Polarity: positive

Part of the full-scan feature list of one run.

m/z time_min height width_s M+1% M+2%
585.556 3.23 1.3e4 2 92 -
560.970 3.23 1.2e4 2 108 -
640.929 3.23 1.2e4 2 - -
775.078 3.23 1.2e4 2 143 -
780.402 3.23 9.7e3 2 138 -
697.045 3.23 9.1e3 3 128 -
441.839 3.23 6.9e3 2 - -
787.730 3.23 6.4e3 2 128 -
468.852 3.23 6.3e3 2 - -
586.305 3.23 6.0e3 2 - -
468.648 3.23 5.8e3 2 - -
236.999 3.23 5.8e3 5 - -
782.741 3.23 5.4e3 2 - -
791.168 3.24 2.8e4 2 45 -
431.710 3.24 2.6e4 2 52 -
633.745 3.24 2.5e4 2 - -
641.126 3.24 1.3e4 2 - -
633.942 3.24 1.2e4 2 - -
406.194 3.24 1.1e4 2 - -
800.906 3.24 9.1e3 2 68 -
640.729 3.24 8.1e3 2 - -
534.283 3.24 5.6e3 2 - -
466.264 3.24 1.9e4 3 58 -
645.339 3.24 1.7e4 3 111 -
626.587 3.24 9.4e3 2 95 -
655.081 3.24 8.2e3 2 55 -
802.086 3.24 5.4e3 2 124 -
643.274 3.24 5.2e3 2 - -
645.597 3.25 2.5e4 2 39 -
860.120 3.25 1.0e4 2 137 -
415.290 3.25 8.7e3 2 26 -
524.270 3.25 8.2e3 2 - -
654.830 3.25 6.8e3 2 - -
165.046 3.25 6.5e3 16 - -
861.123 3.25 5.3e3 2 - -
622.343 3.26 1.8e4 2 63 -
239.966 3.26 8.0e3 55 - -
580.310 3.26 6.1e3 2 45 -
259.199 3.26 2.4e4 3 - -
733.060 3.26 8.7e3 2 155 -
428.217 3.26 5.2e3 2 - -
548.513 3.27 1.9e4 2 33 -
548.263 3.27 1.9e4 2 81 -
730.673 3.27 1.4e4 2 127 -
203.063 3.27 1.1e4 4 - -
683.014 3.27 1.1e4 2 108 -
725.355 3.27 9.0e3 2 91 -
666.345 3.27 6.0e3 2 74 -
591.524 3.27 1.1e4 3 - -
591.320 3.27 6.5e3 2 - -
591.530 3.28 1.1e4 3 - -
553.777 3.28 1.1e4 3 - -
591.727 3.28 9.7e3 2 - -
448.471 3.28 7.8e3 2 28 -
738.903 3.28 7.8e3 2 124 -
591.927 3.28 5.6e3 2 - -
553.782 3.28 1.2e4 3 - -
739.157 3.28 1.2e4 3 52 -
553.530 3.28 1.0e4 3 80 -
448.227 3.28 7.8e3 2 - -
440.860 3.28 7.1e3 2 75 -
597.292 3.28 5.4e3 2 96 -
609.990 3.28 5.1e3 2 113 -
631.339 3.29 8.4e3 2 43 -
677.324 3.30 2.3e4 2 62 -
641.807 3.30 1.2e4 2 78 -
464.535 3.30 8.0e3 2 67 -
631.092 3.30 5.3e3 2 103 -
299.108 3.30 3.2e4 2 11 -
732.394 3.30 2.6e4 2 45 -
732.137 3.30 1.4e4 2 143 -
596.667 3.30 5.9e3 2 58 -
557.304 3.31 2.4e4 2 76 -
566.021 3.31 1.4e4 2 72 -
510.289 3.31 9.6e3 2 - -
749.369 3.31 9.3e3 2 - -
736.382 3.31 7.7e3 2 73 -
406.651 3.31 7.6e3 2 - -
584.821 3.31 7.0e3 2 - -
645.660 3.31 1.3e4 2 96 -
576.648 3.31 6.5e3 3 - -
597.567 3.32 2.0e4 2 - -
597.318 3.32 1.6e4 2 89 -
598.067 3.32 6.5e3 2 - -
796.085 3.32 6.4e3 2 - -
558.305 3.32 5.5e3 2 - -
453.720 3.32 1.5e4 2 43 -
567.533 3.32 1.2e4 2 - -
569.806 3.32 9.4e3 2 47 -
759.067 3.32 8.1e3 2 123 -
570.059 3.32 5.8e3 2 - -
770.887 3.32 5.7e3 2 - -
565.303 3.32 5.5e3 2 - -
551.254 3.32 5.4e3 2 - -
566.324 3.33 3.2e4 2 - -
705.229 3.33 2.4e4 4 - -
886.959 3.33 1.9e4 2 87 -
453.474 3.33 1.5e4 2 57 -
987.726 3.33 1.5e4 2 - -
987.477 3.33 1.3e4 2 37 -
781.742 3.33 1.1e4 2 81 -
939.848 3.33 1.1e4 4 - -
756.370 3.33 9.1e3 3 79 -
988.226 3.33 8.0e3 2 - -
752.403 3.33 7.2e3 2 - -
567.791 3.33 7.1e3 2 - -
232.927 3.33 6.9e3 9 - -
769.704 3.33 5.6e3 5 - -
751.049 3.33 5.5e3 2 - -
987.224 3.33 5.4e3 2 - -
612.307 3.33 2.1e4 3 - -
689.016 3.33 1.8e4 2 125 -
705.393 3.33 1.6e4 3 - -
769.518 3.33 1.4e4 4 - -
185.114 3.33 1.2e4 3 - -
846.269 3.33 1.2e4 4 - -
762.708 3.33 8.5e3 2 124 -
905.928 3.33 8.4e3 2 - -
763.705 3.33 6.3e3 2 - -
714.984 3.33 5.3e3 2 - -
611.973 3.34 2.2e4 2 92 -
391.431 3.34 9.0e3 2 - -
391.185 3.34 8.1e3 3 - -
779.705 3.34 6.9e3 3 - -
526.756 3.34 6.7e3 2 63 -
526.501 3.34 6.0e3 2 59 -
939.634 3.34 5.9e3 2 180 -
781.852 3.34 5.5e3 2 - -
702.005 3.34 5.4e3 2 - -
603.288 3.34 2.9e4 2 87 -
846.068 3.34 1.8e4 4 - -
521.239 3.34 1.6e4 2 80 -
846.170 3.34 1.5e4 4 - -
544.295 3.34 1.0e4 2 79 -
725.390 3.34 1.0e4 3 116 -
940.070 3.34 8.3e3 4 - -
940.182 3.34 6.2e3 5 - -
508.589 3.34 6.1e3 2 78 -
857.471 3.34 5.5e3 3 - -
545.049 3.34 5.1e3 2 - -
240.150 3.35 2.1e4 2 - -
869.922 3.35 1.7e4 2 99 -
560.787 3.35 7.7e3 2 - -
592.932 3.35 7.6e3 2 87 -
819.902 3.35 6.5e3 2 - -
462.205 3.35 5.4e3 2 57 -
678.849 3.35 2.6e4 2 73 -
547.270 3.35 1.9e4 2 59 -
560.541 3.35 6.6e3 2 81 -
465.549 3.35 6.3e3 1 - -
708.897 3.35 6.2e3 2 - -
747.046 3.35 5.7e3 2 111 -
536.517 3.36 2.9e4 2 - -
537.019 3.36 8.9e3 2 - -
365.180 3.36 7.5e3 2 74 -
569.253 3.36 7.2e3 3 69 -
651.216 3.36 6.9e3 2 - -
722.889 3.36 5.1e3 2 - -
680.361 3.36 1.8e4 3 - -
682.990 3.36 6.7e3 2 - -
650.321 3.36 6.6e3 2 - -
823.436 3.36 5.6e3 2 - -
679.960 3.37 2.5e4 3 - -
679.760 3.37 2.4e4 2 - -
680.161 3.37 1.7e4 2 - -
675.327 3.37 1.7e4 2 110 -
566.469 3.37 1.4e4 2 - -
687.974 3.37 1.4e4 2 91 -
679.562 3.37 1.3e4 2 - -
516.487 3.37 1.0e4 1 - -
516.238 3.37 9.8e3 2 61 -
567.141 3.37 9.6e3 2 - -
650.571 3.37 8.5e3 2 116 -
849.449 3.37 8.4e3 2 76 -
485.837 3.37 8.2e3 2 - -
640.316 3.37 6.9e3 2 96 -
594.293 3.37 6.5e3 3 102 -
676.333 3.37 5.6e3 2 - -
687.549 3.37 5.3e3 2 - -
711.788 3.37 2.8e4 2 74 -
566.635 3.37 2.4e4 3 67 -
703.804 3.37 1.7e4 2 76 -
594.550 3.37 8.6e3 3 42 -
659.660 3.37 6.8e3 2 64 -
927.435 3.37 6.5e3 2 100 -
485.830 3.37 6.4e3 2 - -
469.872 3.37 6.1e3 2 67 -
687.354 3.37 5.4e3 2 - -
487.509 3.38 8.3e3 2 - -
659.317 3.38 6.7e3 2 - -
575.562 3.38 1.3e4 2 24 -
575.904 3.38 1.1e4 2 56 -
279.096 3.38 8.4e3 3 - -
548.809 3.38 8.2e3 2 69 -
540.303 3.38 6.5e3 2 - -
697.336 3.38 5.9e3 3 98 -
860.211 3.38 5.6e3 2 - -
614.828 3.38 5.6e3 1 65 -
819.698 3.39 2.9e4 3 81 -
655.753 3.39 1.6e4 2 - -
843.866 3.39 9.7e3 2 81 -
688.364 3.39 6.9e3 2 - -
786.913 3.39 6.5e3 2 - -
787.167 3.39 6.1e3 2 - -
663.341 3.39 5.1e3 3 - -
656.158 3.39 3.0e4 2 - -
655.958 3.39 3.0e4 2 - -
819.686 3.39 2.9e4 2 82 -
656.358 3.39 2.0e4 2 - -
819.440 3.39 1.9e4 2 161 -
656.557 3.39 8.9e3 2 - -
664.356 3.39 7.4e3 3 - -
663.951 3.39 6.3e3 2 - -
829.179 3.39 6.2e3 2 - -
660.337 3.39 5.3e3 2 - -
784.816 3.40 9.2e3 2 - -
784.610 3.40 7.6e3 2 - -
785.011 3.40 5.8e3 2 - -
699.010 3.41 9.1e3 3 133 -
410.209 3.41 9.1e3 1 30 -
612.846 3.41 7.1e3 3 114 -
711.996 3.41 6.8e3 2 - -
534.247 3.41 6.8e3 2 - -
533.994 3.41 5.4e3 2 79 -
613.087 3.41 1.1e4 3 - -
625.927 3.41 7.7e3 3 - -
626.126 3.41 7.5e3 3 - -
625.727 3.41 5.3e3 3 - -
812.414 3.42 2.7e4 2 42 -
425.688 3.42 1.5e4 2 49 -
473.275 3.42 1.1e4 2 56 -
545.788 3.42 1.1e4 3 - -
634.819 3.42 8.4e3 2 64 -
732.387 3.42 5.4e3 3 50 -
406.711 3.42 5.2e3 2 56 -
653.941 3.42 3.3e4 2 25 -
654.744 3.42 2.0e4 2 - -
817.426 3.42 1.9e4 2 66 -
817.675 3.42 1.6e4 2 - -
817.171 3.42 9.7e3 3 58 -
661.728 3.42 9.2e3 2 - -
661.935 3.42 7.8e3 3 - -
721.382 3.42 6.7e3 2 67 -
388.193 3.42 6.4e3 2 61 -
826.908 3.42 6.0e3 2 54 -
545.119 3.43 1.9e4 2 13 -
203.063 3.43 1.6e4 3 - -
551.613 3.43 6.3e3 2 - -
551.780 3.43 5.5e3 2 - -
662.136 3.43 5.4e3 2 - -
678.691 3.43 8.9e3 2 - -
873.936 3.44 1.1e4 2 88 -
438.233 3.44 8.9e3 2 72 -
678.529 3.44 6.8e3 2 107 -
842.803 3.44 5.4e3 2 - -
842.594 3.44 5.2e3 2 - -
707.950 3.44 1.9e4 2 104 -
646.323 3.44 1.1e4 2 73 -
659.849 3.44 7.0e3 2 82 -
695.303 3.44 6.5e3 2 99 -
656.841 3.44 5.4e3 2 69 -
658.971 3.44 5.1e3 2 101 -
759.392 3.45 8.4e3 3 - -
759.195 3.45 1.1e4 3 - -
632.832 3.45 1.1e4 2 - -
758.994 3.45 1.0e4 2 - -
632.666 3.45 9.7e3 2 76 -
759.588 3.45 5.9e3 3 - -
968.966 3.45 5.9e3 2 136 -
758.793 3.45 5.9e3 2 - -
639.358 3.45 5.6e3 1 - -
540.955 3.45 5.4e3 3 - -
638.015 3.46 3.2e4 2 30 -
638.683 3.46 1.9e4 2 - -
488.249 3.46 7.7e3 2 68 -
650.660 3.46 5.9e3 2 103 -
361.527 3.46 9.7e3 2 - -
526.776 3.46 8.2e3 2 - -
541.778 3.46 8.1e3 2 72 -
361.857 3.46 7.7e3 2 - -
526.521 3.46 6.6e3 2 85 -
704.353 3.46 5.7e3 3 - -
760.913 3.47 2.0e4 2 - -
760.654 3.47 1.9e4 2 55 -
704.643 3.47 6.0e3 2 - -
616.323 3.47 5.9e3 3 - -
573.279 3.47 2.5e4 2 60 -
592.251 3.47 1.8e4 2 60 -
395.170 3.47 1.7e4 2 62 -
648.544 3.47 1.4e4 2 - -
648.742 3.47 1.2e4 2 - -
760.406 3.47 1.1e4 3 49 -
584.266 3.47 1.0e4 3 57 -
648.939 3.47 8.4e3 2 - -
540.616 3.47 7.6e3 2 34 -
648.341 3.47 7.5e3 2 - -
540.787 3.47 7.0e3 2 - -
810.424 3.47 6.7e3 2 - -
600.105 3.47 6.3e3 2 - -
704.494 3.47 5.6e3 2 - -
476.742 3.47 5.2e3 2 44 -
711.368 3.48 3.1e4 2 38 11
304.247 3.48 1.0e4 2 - -
375.162 3.48 1.0e4 2 38 -
600.308 3.48 9.0e3 2 - -
753.907 3.48 7.3e3 3 - -
600.505 3.48 6.2e3 2 - -
750.128 3.48 5.9e3 2 - -
347.182 3.48 5.4e3 3 - -
199.188 3.48 5.3e3 127 - -
720.039 3.48 1.1e4 2 - -
646.204 3.48 1.1e4 2 - -
620.017 3.48 1.1e4 2 92 -
646.057 3.48 9.1e3 2 - -
646.492 3.48 7.7e3 3 - -
682.692 3.48 6.9e3 2 128 -
753.561 3.48 5.9e3 3 98 -
654.857 3.49 9.9e3 2 76 -
646.345 3.49 9.6e3 4 - -
236.999 3.49 6.3e3 22 - -
614.324 3.49 2.2e4 2 68 -
331.208 3.50 9.9e3 4 18 -
639.023 3.50 5.2e3 2 - -
646.092 3.51 8.5e3 2 44 -
98.985 3.51 5.2e3 2 - -
316.053 3.52 1.8e4 2 - -
188.916 3.52 1.1e4 1 - -
273.954 3.52 9.9e3 4 - -
259.989 3.52 6.4e3 2 - -
100.111 3.52 6.0e3 2 - -
255.945 3.52 1.5e4 4 - -
781.093 3.52 1.0e4 2 130 -
272.933 3.52 9.4e3 13 - -
645.842 3.52 5.3e3 2 - -
139.017 3.53 8.2e3 190 - -
771.423 3.53 6.1e3 2 - -
622.925 3.53 2.6e4 2 - -
778.399 3.53 1.3e4 2 63 -
623.324 3.54 1.6e4 2 - -
622.722 3.54 1.5e4 2 - -
778.146 3.54 7.8e3 2 150 -
468.772 3.54 6.8e3 2 - -
623.520 3.54 6.7e3 2 - -
479.761 3.54 5.8e3 2 - -
237.002 3.54 5.3e3 2 - -
171.149 3.54 1.9e4 3 - -
936.536 3.54 1.8e4 2 39 -
623.119 3.54 1.7e4 2 - -
487.746 3.54 1.6e4 2 48 -
255.942 3.54 1.2e4 8 - -
325.501 3.54 9.9e3 2 51 -
551.786 3.55 1.9e4 2 65 -
712.049 3.55 1.8e4 2 128 -
711.181 3.55 9.0e3 2 - -
691.363 3.55 5.7e3 2 - -
788.614 3.55 5.6e3 2 - -
848.215 3.56 3.3e4 3 - -
678.976 3.56 2.8e4 2 - -
847.709 3.56 1.7e4 3 69 -
686.163 3.56 1.2e4 2 - -
686.363 3.56 1.1e4 2 - -
857.451 3.56 7.6e3 2 70 -
686.565 3.56 7.5e3 2 - -
888.725 3.56 7.0e3 2 - -
888.470 3.56 6.8e3 3 72 -
711.384 3.56 5.8e3 2 - -
699.362 3.56 5.7e3 2 - -
657.344 3.56 5.5e3 3 - -
815.438 3.56 5.1e3 3 - -
689.880 3.56 2.3e4 2 50 -
689.628 3.56 1.6e4 2 120 -
679.179 3.56 1.3e4 2 - -
857.700 3.56 7.6e3 2 - -
594.541 3.57 3.0e4 2 8 -
594.293 3.57 2.1e4 2 91 -
877.953 3.57 1.7e4 2 101 -
792.050 3.57 1.6e4 2 113 -
595.042 3.57 8.9e3 2 - -
598.290 3.57 7.7e3 2 79 -
740.644 3.57 5.9e3 5 - -
786.725 3.57 9.2e3 2 137 -
701.366 3.58 5.3e3 2 116 -
255.945 3.59 1.3e4 12 - -
610.320 3.59 1.1e4 2 37 -
599.979 3.59 1.0e4 2 107 -
640.980 3.59 9.7e3 2 110 -
715.063 3.59 5.8e3 2 - -
775.139 3.60 7.4e3 2 - -
620.119 3.60 7.1e3 3 - -
774.894 3.60 7.0e3 2 57 -
760.913 3.60 6.5e3 2 46 -
620.313 3.60 6.1e3 2 - -
695.880 3.60 2.1e4 2 69 -
476.905 3.60 1.4e4 2 72 -
706.871 3.60 9.4e3 2 78 -
714.854 3.60 9.1e3 2 36 -
716.548 3.60 6.9e3 2 - -
613.341 3.60 6.6e3 2 70 -
620.323 3.61 6.9e3 3 - -
716.226 3.61 6.5e3 3 98 -
